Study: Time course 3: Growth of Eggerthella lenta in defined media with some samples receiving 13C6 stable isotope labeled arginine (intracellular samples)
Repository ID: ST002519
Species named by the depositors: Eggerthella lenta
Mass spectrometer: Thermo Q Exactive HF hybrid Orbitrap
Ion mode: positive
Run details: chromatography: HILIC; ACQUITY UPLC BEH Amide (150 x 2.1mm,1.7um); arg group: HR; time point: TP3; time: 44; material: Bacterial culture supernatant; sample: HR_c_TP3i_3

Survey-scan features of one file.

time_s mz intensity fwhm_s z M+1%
64 211.1695 1.3e6 3 - -
64 352.1827 1.2e6 2 - -
64 628.4999 1.1e6 2 - -
64 413.3740 9.5e5 3 - -
64 233.1122 8.0e5 11 - -
64 199.1333 7.9e5 2 - -
64 242.2117 7.3e5 3 - -
64 350.3057 7.1e5 3 - -
64 175.1485 6.6e5 4 - -
65 279.0936 1.6e7 2 1 19
65 404.2071 2.6e6 2 - -
65 600.4687 1.6e6 2 - -
65 387.1805 1.2e6 1 - -
65 95.0856 1.0e6 4 - -
65 442.3379 9.8e5 2 - -
65 214.1801 1.7e7 2 1 13
65 259.2383 6.2e6 3 1 14
65 658.5107 1.7e6 2 - -
65 644.4950 1.1e6 2 - -
65 384.2959 1.1e6 2 - -
65 246.1704 5.9e5 4 - -
66 219.1874 1.0e7 2 1 14
66 200.1647 3.0e6 2 1 11
66 245.2225 1.4e6 2 - -
66 702.5364 1.1e6 2 - -
66 688.5207 7.2e5 3 - -
66 678.4735 5.6e5 3 2 74
66 309.2274 1.4e6 2 - -
66 700.4850 6.6e5 3 2 107
66 274.2013 6.5e5 4 - -
67 256.3001 4.6e7 2 1 17
67 298.3471 2.1e7 2 1 19
67 251.1856 1.3e7 2 1 12
67 244.1910 1.3e7 2 1 14
67 304.3001 1.2e7 1 1 23
67 270.3158 1.1e7 1 1 17
67 332.3315 9.3e6 1 1 25
67 172.1334 9.2e6 2 1 9
67 341.2802 8.0e6 2 1 23
67 326.3784 7.4e6 2 1 21
67 235.1906 7.3e6 2 1 13
67 193.1436 3.6e6 1 - -
67 217.1912 3.5e6 1 - -
67 216.1959 3.2e6 1 - -
67 238.2015 2.7e6 1 - -
67 296.2434 2.2e6 2 - -
67 437.3741 2.1e6 1 1 34
67 284.3315 2.0e6 1 - -
67 109.1013 1.9e6 2 - -
67 307.2480 1.9e6 1 - -
67 186.1491 1.8e6 2 1 11
67 360.3627 1.7e6 1 - -
67 352.3211 1.6e6 2 1 18
67 372.3477 1.5e6 3 - -
67 766.5243 1.5e6 2 2 78
67 744.5111 1.4e6 2 2 92
67 386.3267 1.3e6 2 - -
67 448.3378 1.2e6 2 - -
67 810.5510 1.2e6 2 2 79
67 381.3114 1.2e6 1 - -
67 788.5375 1.2e6 2 2 104
67 722.4980 1.1e6 2 2 70
67 403.1351 1.1e6 3 - -
67 155.1068 1.0e6 3 - -
67 802.5528 9.8e5 2 2 90
67 237.2325 9.4e5 1 - -
67 230.2478 9.3e5 1 - -
67 102.0914 9.0e5 2 - -
67 272.2223 8.7e5 3 - -
67 758.5269 8.6e5 2 2 79
67 780.5407 8.5e5 2 - -
67 227.1642 8.4e5 2 - -
67 441.3303 8.4e5 2 - -
67 352.2331 8.4e5 1 - -
67 117.0911 8.2e5 1 - -
67 388.3425 8.0e5 1 - -
67 825.0681 7.9e5 2 - -
67 135.1017 7.7e5 1 - -
67 832.5636 7.6e5 1 - -
67 237.1697 7.5e5 1 - -
67 470.3507 7.0e5 1 - -
67 210.1705 6.6e5 1 - -
67 736.5140 6.5e5 4 2 85
67 194.1180 6.4e5 1 - -
67 258.2065 6.2e5 3 - -
67 423.3584 6.2e5 1 - -
67 118.0652 1.1e7 9 1 8
67 226.1803 7.6e6 2 1 12
67 98.5121 6.0e6 3 - -
67 138.9955 5.8e6 6 1 5
67 110.0201 3.3e6 2 - -
67 289.2487 2.1e6 2 1 17
67 316.3212 1.6e6 2 - -
67 181.9885 1.4e6 43 - -
67 89.5068 1.4e6 2 - -
67 212.1649 1.0e6 2 - -
67 221.1746 6.6e5 2 - -
67 210.0587 6.5e5 8 - -
67 92.0370 6.1e5 4 - -
68 212.0744 1.8e6 5 1 12
68 230.1754 1.1e6 2 - -
68 302.2692 7.7e5 2 - -
69 214.0897 2.8e8 20 1 11
69 231.1164 1.8e7 12 1 11
69 158.0272 1.3e7 13 - -
69 88.0758 4.5e6 3 1 4
70 196.1698 3.1e7 349 - -
70 100.0758 2.9e6 17 - -
70 132.1020 2.7e6 12 - -
70 396.9030 9.9e5 5 1 15
70 116.0707 7.2e5 171 - -
71 103.9556 3.5e6 3 1 3
71 250.9729 1.1e6 3 - -
71 88.0758 1.9e6 8 - -
71 172.9565 5.6e5 9 - -
73 328.9156 6.3e6 9 1 10
73 113.9638 5.7e6 9 1 2
73 103.9557 3.4e6 15 - -
73 180.9900 3.2e6 43 - -
73 183.9892 2.4e6 43 - -
73 139.9881 2.3e6 36 - -
73 115.0947 1.8e6 2 - -
73 199.9754 1.1e6 7 - -
73 89.5068 8.7e5 4 - -
73 326.9203 8.3e5 8 - -
73 141.9834 8.3e5 61 - -
74 98.5121 4.1e6 5 - -
74 110.0201 1.6e6 5 - -
74 359.8188 1.3e6 6 1 12
74 318.7923 9.5e5 7 1 9
74 114.0943 7.6e5 4 - -
74 200.9960 5.9e5 9 - -
75 255.0428 1.1e6 4 1 11
75 214.0164 6.9e5 3 - -
75 259.0166 2.2e6 2 - -
75 217.9901 1.4e6 2 - -
75 363.9202 8.9e5 3 - -
79 102.1278 1.2e6 25 - -
80 250.9729 2.8e6 4 1 6
80 132.1021 2.4e6 3 - -
80 244.1911 1.8e7 2 1 14
80 226.1804 1.2e7 2 1 12
80 97.9689 9.5e6 32 - -
80 158.0272 7.0e6 3 - -
80 118.0652 5.4e6 6 - -
80 289.2489 2.2e6 2 1 15
80 98.5121 1.6e6 4 - -
80 72.0809 1.4e6 9 - -
80 396.9031 1.2e6 4 1 12
81 114.0914 8.4e7 10 1 0
81 115.0948 5.6e6 5 1 3
81 227.1756 6.4e5 5 1 17
83 230.1754 2.2e6 3 1 12
83 212.1649 2.0e6 3 1 13
85 198.1491 1.1e6 3 1 14
85 216.1596 9.8e5 3 - -
86 118.0652 5.0e6 5 - -
87 113.9638 4.2e6 22 - -
88 98.5121 1.5e6 9 - -
89 132.1021 2.5e6 14 - -
89 103.9556 2.4e6 2 - -
89 72.0809 1.3e6 8 - -
90 158.0272 7.2e6 16 - -
91 103.9557 2.1e6 13 - -
92 72.0809 1.2e6 5 1 6
95 100.0758 2.6e6 81 - -
95 223.9885 1.1e6 95 - -
95 187.1442 6.3e5 11 - -
96 170.1177 3.5e6 3 1 9
96 188.1283 1.6e6 3 1 10
96 233.1863 6.8e5 3 - -
99 98.5121 1.4e6 10 - -
99 195.1230 4.2e6 7 1 9
101 113.9638 3.7e6 19 - -
102 158.0272 6.4e6 8 - -
102 304.3001 7.6e5 2 1 20
103 239.1492 1.4e6 8 1 13
103 256.1758 7.7e5 8 1 13
105 139.0504 5.3e6 4 1 6
106 256.3001 3.1e6 3 1 18
106 121.0398 3.2e6 4 1 6
106 300.2020 1.1e6 11 1 14
109 98.5121 1.2e6 7 - -
110 72.0809 1.0e6 6 - -
112 75.1000 1.1e6 3 - -
114 158.0272 5.9e6 5 - -
114 98.5121 1.1e6 4 - -
117 97.9689 7.4e6 9 - -
117 118.0652 4.1e6 5 1 1
117 103.9556 1.7e6 6 - -
117 246.1524 6.1e5 7 1 13
122 141.9587 3.0e7 21 - -
122 97.9689 6.7e6 13 - -
122 197.1731 3.9e6 348 1 8
122 132.1021 2.6e6 39 - -
122 304.2849 1.2e6 19 - -
122 72.0809 1.0e6 15 - -
122 144.9823 1.6e7 21 - -
122 146.9805 7.1e6 21 - -
122 118.0652 4.2e6 18 - -
122 103.9557 1.7e6 5 1 3
122 87.0918 1.0e6 60 - -
123 158.9490 1.1e6 6 - -
125 199.9756 3.5e6 7 - -
125 113.9638 2.8e6 3 - -
125 299.9130 8.9e5 7 1 9
128 98.5121 1.1e6 5 - -
128 72.0809 9.7e5 8 - -
134 316.3212 6.2e5 4 1 20
137 98.5121 9.9e5 7 - -
137 88.0758 7.4e5 22 - -
137 158.0272 5.9e6 3 - -
137 113.9638 3.2e6 15 - -
139 72.0809 8.7e5 7 - -
139 332.3161 5.8e5 5 1 21
141 288.2900 1.8e6 10 1 18
145 113.9638 2.9e6 6 - -
146 118.0652 3.6e6 5 - -
146 304.2849 2.0e6 6 1 16
146 72.0809 8.6e5 7 - -
148 146.9805 5.7e6 9 - -
148 130.1592 3.9e6 5 1 7
148 272.2951 8.1e5 4 1 20
149 141.9588 2.6e7 9 - -
149 144.9823 1.2e7 9 - -
149 113.9639 2.9e6 2 - -
149 98.5121 9.3e5 13 - -
149 75.1002 8.5e5 4 - -
149 118.0652 3.8e6 17 - -
150 316.3213 5.6e5 3 1 25
153 72.0809 8.0e5 5 - -
153 88.0758 7.0e5 7 - -
156 98.5121 9.5e5 9 - -
158 288.2899 3.4e6 4 1 17
160 61.0398 1.0e6 3 - -
160 72.0809 8.1e5 9 - -
162 97.9689 5.4e6 7 - -
162 199.1887 1.6e6 348 - -
162 88.0758 6.9e5 5 - -
163 244.2637 2.4e6 5 1 15
165 72.0808 7.3e5 2 - -
168 132.1021 2.4e6 20 - -
168 72.0809 8.4e5 5 - -
170 103.9556 8.8e5 2 1 3
170 98.5121 8.6e5 4 - -
170 88.0758 7.3e5 26 - -
172 97.9689 5.1e6 38 - -
172 87.0918 1.1e6 17 - -
174 158.0271 5.5e6 11 - -
174 329.3165 9.3e5 5 1 22
174 98.5121 7.8e5 6 - -
174 72.0809 7.5e5 9 - -
178 113.9638 2.5e6 7 - -
184 113.9638 2.7e6 6 - -
184 132.1021 2.3e6 3 - -
184 103.9556 9.6e5 70 - -
184 158.0272 5.5e6 7 - -
187 158.0272 5.1e6 3 - -
187 87.0918 1.0e6 14 - -
188 198.1854 1.2e7 348 - -
188 118.0652 3.8e6 44 - -
188 100.0758 2.6e6 40 - -
188 113.9639 2.5e6 5 - -
188 98.5121 8.9e5 14 - -
188 72.0809 7.9e5 14 - -
189 301.2852 2.4e6 6 1 19
192 158.0272 5.4e6 5 - -
193 138.0915 1.9e6 15 1 9
195 158.0272 5.2e6 3 - -
197 132.1021 2.1e6 6 - -
199 113.9638 2.4e6 5 - -
200 158.0271 5.4e6 14 - -
200 102.1278 9.0e5 16 - -
200 98.5121 7.9e5 8 - -
204 144.9823 8.1e6 66 - -
204 146.9805 3.6e6 99 - -
204 132.1020 2.2e6 11 - -
204 87.0917 1.1e6 3 - -
204 98.5121 7.5e5 3 - -
204 72.0808 7.3e5 3 - -
205 102.1278 1.3e6 7 1 7
205 139.0503 7.6e5 6 1 6
208 113.9638 2.4e6 17 - -
208 98.5121 9.1e5 5 - -
210 88.0757 6.0e5 13 - -
211 141.9587 2.1e7 25 - -
211 158.0271 5.5e6 4 - -
211 77.0390 5.6e5 45 - -
212 98.5121 7.6e5 8 - -
213 72.0809 7.2e5 9 - -
216 88.0758 5.6e5 39 - -
220 158.0271 5.1e6 3 - -
220 98.5121 7.5e5 4 - -
221 72.0809 6.6e5 8 - -
224 113.9638 2.5e6 8 - -
224 87.0918 9.8e5 6 - -
224 142.0864 6.4e5 222 - -
227 98.5121 8.0e5 5 - -
228 118.1227 9.8e6 8 1 6
230 72.0809 7.3e5 8 - -
230 98.5121 7.2e5 11 - -
231 141.9587 2.0e7 11 - -
232 158.0272 5.5e6 8 - -
236 113.9639 2.3e6 4 - -
236 72.0809 6.6e5 3 - -
238 214.1017 9.1e5 19 - -
241 132.1021 2.0e6 7 - -
241 87.0918 1.0e6 10 - -
241 98.5121 7.4e5 7 - -
243 77.0389 6.0e5 11 - -
243 158.1177 1.9e6 248 - -
249 98.5121 7.1e5 5 - -
251 158.0272 5.8e6 2 - -
251 132.1021 2.3e6 10 - -
251 72.0809 7.7e5 9 - -
252 331.2052 1.7e6 24 - -
252 87.0918 1.1e6 4 - -
254 77.0389 5.5e5 11 - -
255 158.0271 5.4e6 3 - -
256 97.9689 5.0e6 4 - -
256 98.5121 7.8e5 5 - -
256 72.0809 7.0e5 5 - -
257 158.0271 5.8e6 2 - -
260 97.9689 6.0e6 6 - -
260 158.0272 5.5e6 2 - -
262 158.0271 5.2e6 3 - -
265 132.1020 2.4e6 10 - -
265 87.0918 1.3e6 19 - -
265 141.9587 3.0e7 30 - -
265 72.0809 6.9e5 7 - -
266 158.0271 5.9e6 7 - -
266 77.0389 6.1e5 18 - -
270 97.9688 7.0e6 10 - -
270 144.9823 5.8e6 39 - -
270 98.5121 8.9e5 13 - -
275 158.0271 6.2e6 6 - -
275 105.0700 1.0e6 7 1 10
278 141.9587 3.4e7 39 - -
278 287.8891 4.7e6 60 - -
278 138.9955 3.3e6 66 - -
278 98.5121 9.7e5 4 - -
280 305.8996 8.8e5 61 1 10
281 87.0919 1.2e6 5 - -
282 60.0446 5.6e5 28 - -
283 102.1278 6.0e5 47 - -
283 118.1227 3.6e6 4 1 6
283 132.1021 2.0e6 4 - -
284 158.0272 5.8e6 8 - -
284 285.8938 6.4e5 53 - -
285 113.9638 3.8e6 32 - -
285 118.0652 4.1e6 75 - -
285 98.5121 1.4e6 8 - -
286 114.0663 1.8e6 4 1 5
287 328.9156 2.3e6 62 - -
288 140.9619 1.2e6 71 1 19
289 72.9372 8.4e5 42 - -
289 97.9689 7.7e6 40 - -
289 77.0389 6.4e5 20 1 8
289 246.8623 5.7e5 62 - -
291 158.0272 6.4e6 10 - -
291 87.0918 1.6e6 4 - -
291 124.0871 9.9e5 32 - -
291 102.1278 6.6e5 49 - -
292 72.0809 6.9e5 8 - -
298 158.0272 6.1e6 5 - -
298 100.1122 4.3e6 5 1 6
298 171.1493 7.0e5 347 - -
298 132.1021 2.4e6 14 - -
298 60.0446 7.1e5 17 - -
299 77.0390 6.4e5 13 - -
300 113.9638 3.3e6 7 - -
301 158.0272 6.4e6 6 - -
302 89.0420 9.0e5 4 1 4
302 106.0686 6.9e5 4 - -
303 110.0201 1.0e6 33 - -
305 104.1071 4.1e6 5 1 4
305 98.5121 2.0e6 39 - -
305 87.0918 1.7e6 5 - -
308 146.1177 2.4e6 3 1 6
308 72.0809 7.5e5 8 - -
309 158.0272 6.3e6 6 - -
309 60.0446 8.1e5 19 - -
311 302.1964 7.8e5 4 1 19
311 75.0999 7.9e5 15 - -
313 124.0871 1.0e6 17 - -
313 158.1541 9.3e5 4 1 8
313 77.0390 6.7e5 6 - -
317 118.0652 4.1e6 113 - -
317 113.9638 2.4e6 13 - -
317 132.1021 2.2e6 7 - -
318 87.0918 2.0e6 12 - -
318 72.0809 7.3e5 5 - -
320 72.0809 6.5e5 4 - -
323 72.0809 6.6e5 3 - -
323 202.1803 2.3e6 3 1 12
323 132.1021 2.2e6 10 - -
326 97.9689 3.0e6 3 - -
326 60.0446 6.8e5 3 - -
326 214.0992 1.1e6 7 - -
328 158.0271 6.4e6 12 - -
